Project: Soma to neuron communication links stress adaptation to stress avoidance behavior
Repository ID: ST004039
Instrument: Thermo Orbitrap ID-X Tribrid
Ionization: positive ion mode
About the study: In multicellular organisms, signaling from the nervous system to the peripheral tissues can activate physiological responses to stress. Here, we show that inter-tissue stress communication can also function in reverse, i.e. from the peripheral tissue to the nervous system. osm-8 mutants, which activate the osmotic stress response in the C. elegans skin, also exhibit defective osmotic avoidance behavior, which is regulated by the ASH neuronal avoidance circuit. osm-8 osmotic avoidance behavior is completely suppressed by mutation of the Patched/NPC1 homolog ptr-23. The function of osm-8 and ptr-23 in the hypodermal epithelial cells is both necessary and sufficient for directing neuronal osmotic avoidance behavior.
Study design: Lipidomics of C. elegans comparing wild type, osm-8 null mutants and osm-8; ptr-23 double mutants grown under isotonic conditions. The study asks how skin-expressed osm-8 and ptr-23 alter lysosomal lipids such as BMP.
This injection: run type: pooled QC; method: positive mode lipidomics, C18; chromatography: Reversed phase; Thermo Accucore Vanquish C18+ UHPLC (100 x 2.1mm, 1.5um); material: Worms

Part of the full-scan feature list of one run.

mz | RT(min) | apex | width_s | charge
880.5087 | 4.20 | 2.5e5 | 9 | 1
720.4466 | 4.20 | 2.5e5 | 15 | 3
504.3894 | 4.20 | 2.5e5 | 14 | -
616.3664 | 4.20 | 2.2e5 | 8 | -
862.5057 | 4.20 | 1.9e5 | 73 | -
716.4868 | 4.20 | 1.6e5 | 18 | -
498.4516 | 4.20 | 1.5e5 | 62 | -
846.5490 | 4.22 | 4.2e5 | 23 | 1
408.3683 | 4.22 | 3.0e5 | 8 | -
860.5644 | 4.22 | 2.6e5 | 14 | 1
478.3289 | 4.22 | 2.4e5 | 8 | -
395.3516 | 4.22 | 2.4e5 | 14 | -
804.5380 | 4.22 | 1.8e5 | 17 | 1
347.2261 | 4.22 | 1.7e5 | 24 | -
391.3417 | 4.22 | 1.5e5 | 11 | -
442.3889 | 4.25 | 2.3e5 | 18 | -
778.5022 | 4.25 | 1.9e5 | 12 | -
606.4120 | 4.25 | 1.7e5 | 6 | -
521.6571 | 4.27 | 9.0e5 | 8 | 3
606.3762 | 4.27 | 4.7e5 | 9 | 1
538.3866 | 4.27 | 3.9e5 | 8 | -
702.4705 | 4.27 | 3.3e5 | 11 | 1
391.4947 | 4.27 | 2.9e5 | 8 | -
758.4971 | 4.27 | 2.2e5 | 12 | -
1030.1577 | 4.27 | 1.7e5 | 18 | 2
480.3447 | 4.30 | 1.8e6 | 6 | 1
814.5593 | 4.30 | 3.0e5 | 23 | 1
939.0777 | 4.30 | 2.2e5 | 8 | -
1080.1659 | 4.30 | 2.1e5 | 12 | -
331.2057 | 4.30 | 1.7e5 | 6 | -
834.5278 | 4.32 | 8.3e5 | 23 | 1
796.5120 | 4.32 | 6.0e5 | 17 | 1
830.5540 | 4.32 | 4.8e5 | 23 | -
398.3991 | 4.32 | 3.9e5 | 11 | -
842.5541 | 4.32 | 3.1e5 | 26 | 1
1127.7206 | 4.32 | 2.8e5 | 6 | 2
690.4701 | 4.32 | 2.3e5 | 12 | 1
995.5924 | 4.32 | 2.2e5 | 15 | 2
664.0639 | 4.32 | 2.2e5 | 6 | 3
752.1492 | 4.32 | 2.1e5 | 6 | 3
718.4651 | 4.32 | 2.1e5 | 12 | -
564.6147 | 4.32 | 1.7e5 | 6 | -
753.4890 | 4.32 | 1.5e5 | 15 | -
816.5173 | 4.35 | 3.8e5 | 11 | 1
340.3937 | 4.35 | 3.6e5 | 8 | -
608.3920 | 4.35 | 3.3e5 | 6 | -
792.5382 | 4.35 | 2.4e5 | 11 | 1
598.4888 | 4.35 | 2.3e5 | 6 | -
664.4549 | 4.35 | 1.5e5 | 14 | -
840.5383 | 4.37 | 3.9e5 | 52 | 1
654.3317 | 4.37 | 3.3e5 | 8 | -
421.2923 | 4.37 | 2.0e5 | 6 | -
342.3002 | 4.37 | 1.6e5 | 6 | -
399.3104 | 4.40 | 1.2e6 | 8 | 1
861.5465 | 4.40 | 5.9e5 | 23 | -
444.3683 | 4.40 | 5.6e5 | 8 | -
510.3915 | 4.40 | 3.3e5 | 6 | -
945.5844 | 4.40 | 2.4e5 | 11 | 2
831.5577 | 4.40 | 2.3e5 | 24 | -
431.3841 | 4.40 | 2.1e5 | 55 | -
287.1853 | 4.40 | 2.0e5 | 9 | -
776.5439 | 4.40 | 1.6e5 | 17 | -
496.3397 | 4.42 | 6.0e5 | 8 | -
554.4627 | 4.42 | 3.1e5 | 6 | -
672.4231 | 4.42 | 1.5e5 | 6 | -
822.5282 | 4.45 | 3.5e5 | 30 | 1
355.2268 | 4.45 | 3.3e5 | 6 | -
874.5801 | 4.45 | 3.0e5 | 18 | 1
786.5281 | 4.45 | 2.8e5 | 53 | 1
885.5677 | 4.48 | 2.3e5 | 50 | -
836.5433 | 4.50 | 1.6e6 | 32 | 1
766.5015 | 4.50 | 5.7e5 | 8 | 1
488.3111 | 4.50 | 4.4e5 | 6 | -
646.4073 | 4.50 | 3.3e5 | 6 | -
510.4363 | 4.50 | 2.4e5 | 6 | -
860.5429 | 4.53 | 1.0e6 | 24 | -
492.3442 | 4.53 | 2.2e5 | 9 | -
811.5313 | 4.53 | 2.2e5 | 23 | -
802.5595 | 4.55 | 5.0e5 | 23 | 1
740.4859 | 4.55 | 4.6e5 | 8 | 1
856.5685 | 4.55 | 4.2e5 | 30 | 1
340.3573 | 4.55 | 3.3e5 | 6 | -
792.5181 | 4.55 | 1.8e5 | 14 | 1
886.5787 | 4.55 | 1.8e5 | 43 | -
399.3104 | 4.58 | 1.0e6 | 8 | 1
496.3397 | 4.58 | 9.5e5 | 6 | 1
728.8143 | 4.58 | 4.8e5 | 20 | 3
490.3269 | 4.58 | 4.4e5 | 6 | -
784.5121 | 4.58 | 4.1e5 | 12 | 1
326.3054 | 4.58 | 2.6e5 | 6 | -
466.4100 | 4.58 | 2.3e5 | 8 | -
340.3210 | 4.58 | 1.6e5 | 6 | -
1008.1444 | 4.60 | 1.4e6 | 8 | 2
672.7666 | 4.60 | 1.1e6 | 8 | -
842.5324 | 4.60 | 1.0e6 | 35 | 1
818.5543 | 4.60 | 7.9e5 | 14 | 1
1092.7183 | 4.60 | 5.7e5 | 12 | 2
444.3683 | 4.60 | 5.4e5 | 8 | 1
547.1134 | 4.60 | 3.9e5 | 9 | -
810.5277 | 4.60 | 3.7e5 | 41 | -
504.8267 | 4.60 | 3.4e5 | 8 | -
676.9334 | 4.60 | 3.3e5 | 8 | 2
1352.8596 | 4.60 | 2.8e5 | 8 | 1
504.5759 | 4.60 | 2.8e5 | 9 | 2
546.8627 | 4.60 | 2.5e5 | 15 | 2
421.2924 | 4.60 | 2.4e5 | 6 | -
871.5524 | 4.63 | 6.8e5 | 20 | -
564.4019 | 4.63 | 2.8e5 | 6 | -
742.5023 | 4.63 | 2.5e5 | 15 | 1
474.3133 | 4.65 | 1.3e6 | 8 | 1
519.3710 | 4.65 | 8.7e5 | 8 | 1
561.4179 | 4.65 | 3.6e5 | 8 | -
532.3661 | 4.65 | 3.5e5 | 8 | -
774.5276 | 4.65 | 3.5e5 | 39 | 1
491.3399 | 4.65 | 2.1e5 | 8 | -
496.2947 | 4.65 | 1.8e5 | 6 | -
815.1734 | 4.65 | 1.7e5 | 23 | -
902.3940 | 4.68 | 1.2e6 | 6 | 1
812.5436 | 4.68 | 7.1e5 | 29 | 1
885.3666 | 4.68 | 3.8e5 | 6 | 1
628.1945 | 4.68 | 3.4e5 | 8 | 1
930.4253 | 4.68 | 3.3e5 | 8 | 1
456.4045 | 4.70 | 2.6e5 | 8 | -
760.5121 | 4.73 | 1.8e5 | 38 | -
818.5328 | 4.75 | 1.1e6 | 14 | 1
756.5173 | 4.75 | 1.9e5 | 33 | -
846.8765 | 4.75 | 1.8e5 | 8 | -
526.4458 | 4.75 | 1.7e5 | 6 | -
672.4325 | 4.78 | 7.7e5 | 18 | 1
673.1010 | 4.78 | 6.9e5 | 8 | -
404.2641 | 4.78 | 4.5e5 | 258 | -
457.2867 | 4.78 | 2.4e5 | 6 | -
616.0499 | 4.81 | 8.8e5 | 6 | 3
780.5171 | 4.81 | 6.5e5 | 12 | 1
298.3104 | 4.81 | 6.0e5 | 8 | -
462.5400 | 4.81 | 2.6e5 | 6 | -
462.2893 | 4.81 | 1.9e5 | 6 | -
1137.1814 | 4.81 | 1.8e5 | 11 | 2
758.7910 | 4.81 | 1.5e5 | 17 | -
798.5279 | 4.83 | 1.2e6 | 12 | 1
816.5746 | 4.83 | 6.3e5 | 23 | 1
676.9333 | 4.83 | 5.3e5 | 6 | 2
708.9531 | 4.83 | 4.1e5 | 8 | 2
840.5160 | 4.83 | 4.1e5 | 15 | 1
1352.8595 | 4.83 | 2.8e5 | 8 | 1
395.3882 | 4.83 | 2.4e5 | 53 | -
820.5120 | 4.86 | 2.5e5 | 11 | 1
381.1883 | 4.86 | 2.4e5 | 15 | -
357.1519 | 4.86 | 2.3e5 | 11 | -
762.5279 | 4.86 | 2.3e5 | 15 | 1
443.2251 | 4.86 | 2.2e5 | 12 | -
425.2143 | 4.86 | 2.1e5 | 21 | -
345.1519 | 4.86 | 2.0e5 | 11 | -
454.2645 | 4.86 | 1.9e5 | 152 | -
411.1989 | 4.86 | 1.8e5 | 8 | -
466.2645 | 4.86 | 1.8e5 | 158 | -
297.2787 | 4.86 | 1.8e5 | 6 | -
383.2043 | 4.86 | 1.7e5 | 17 | -
403.1938 | 4.86 | 1.7e5 | 15 | -
401.1781 | 4.86 | 1.6e5 | 15 | -
457.2409 | 4.86 | 1.5e5 | 18 | -
471.2200 | 4.86 | 1.5e5 | 12 | -
803.5427 | 4.86 | 1.5e5 | 15 | -
832.5696 | 4.88 | 1.1e6 | 12 | 1
1183.7128 | 4.88 | 8.6e5 | 8 | 1
592.3598 | 4.88 | 7.8e5 | 8 | 2
385.1833 | 4.88 | 3.8e5 | 15 | -
341.1569 | 4.88 | 3.6e5 | 15 | -
449.3373 | 4.88 | 3.4e5 | 14 | 1
339.1413 | 4.88 | 3.4e5 | 11 | -
441.2093 | 4.88 | 2.9e5 | 11 | -
295.1151 | 4.88 | 2.9e5 | 12 | -
329.1569 | 4.88 | 2.8e5 | 15 | -
383.1676 | 4.88 | 2.4e5 | 14 | -
353.1570 | 4.88 | 2.2e5 | 15 | -
399.1989 | 4.88 | 2.2e5 | 12 | -
323.1464 | 4.88 | 2.2e5 | 18 | -
352.1965 | 4.88 | 2.1e5 | 61 | -
455.2250 | 4.88 | 1.9e5 | 15 | -
494.2958 | 4.88 | 1.9e5 | 135 | -
278.1597 | 4.88 | 1.9e5 | 23 | -
499.2513 | 4.88 | 1.9e5 | 12 | -
369.1883 | 4.88 | 1.9e5 | 23 | -
415.1938 | 4.88 | 1.8e5 | 11 | -
864.5152 | 4.88 | 1.8e5 | 15 | -
309.1307 | 4.88 | 1.7e5 | 11 | -
781.8348 | 4.88 | 1.7e5 | 14 | 3
377.2283 | 4.88 | 1.7e5 | 8 | -
459.2200 | 4.88 | 1.6e5 | 15 | -
859.5528 | 4.88 | 1.6e5 | 12 | -
369.1519 | 4.88 | 1.5e5 | 15 | -
521.2906 | 4.91 | 8.8e5 | 8 | 1
411.2892 | 4.91 | 1.9e5 | 6 | -
311.1462 | 4.91 | 1.8e5 | 21 | -
485.3138 | 4.91 | 1.7e5 | 6 | -
1088.1769 | 4.91 | 1.6e5 | 12 | -
430.2433 | 4.91 | 1.5e5 | 158 | -
379.3181 | 4.93 | 1.4e6 | 8 | 1
279.3045 | 4.93 | 1.1e6 | 6 | -
357.3362 | 4.93 | 9.6e5 | 8 | 1
